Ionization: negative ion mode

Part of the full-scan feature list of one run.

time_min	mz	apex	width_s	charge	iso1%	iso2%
16.31	805.623	3.6e1	7	1	67	-
16.32	685.502	5.4e1	6	-	-	-
16.32	741.428	5.0e1	4	-	-	-
16.32	234.821	3.9e1	9	-	-	-
16.34	144.923	3.8e1	8	-	-	-
16.39	572.433	2.4e2	14	1	42	-
16.40	101.933	5.4e1	21	-	-	-
16.41	684.514	5.1e1	4	-	-	-
16.41	125.930	4.1e1	7	-	-	-
16.41	234.818	3.4e1	4	-	-	-
16.44	496.321	7.3e1	7	-	-	-
16.46	201.858	3.7e1	12	-	-	-
16.52	613.465	3.9e1	7	-	-	-
16.53	523.344	6.6e1	6	1	46	-
16.56	683.515	4.4e1	2	1	65	-
16.58	451.320	9.3e2	4	1	32	8
16.58	683.509	5.6e1	9	-	-	-
16.61	467.349	6.6e1	6	-	-	-
16.63	901.687	3.5e1	10	-	-	-
16.75	806.622	4.3e1	17	-	-	-
16.82	144.924	3.7e1	8	-	-	-
16.85	697.513	4.4e1	5	-	-	-
16.85	465.343	5.2e1	6	-	-	-
16.91	437.343	4.7e2	5	1	36	-
16.92	481.343	3.7e1	6	-	-	-
16.95	405.274	1.0e2	5	-	-	-
16.98	791.495	4.9e2	3	1	45	17
16.99	719.437	1.2e2	3	-	-	-
16.99	679.403	9.3e1	3	-	-	-
16.99	781.473	4.8e1	4	-	-	-
17.00	720.450	3.9e1	5	-	-	-
17.01	218.826	4.3e1	18	-	-	-
17.02	495.348	1.2e2	2	-	-	-
17.03	437.338	6.3e1	3	-	-	-
17.04	683.514	3.5e1	3	-	-	-
17.05	135.897	3.5e1	10	-	-	-
17.06	465.333	1.7e3	3	1	38	9
17.07	234.821	6.6e1	14	-	-	-
17.07	201.858	3.5e1	8	-	-	-
17.07	698.520	3.4e1	5	-	-	-
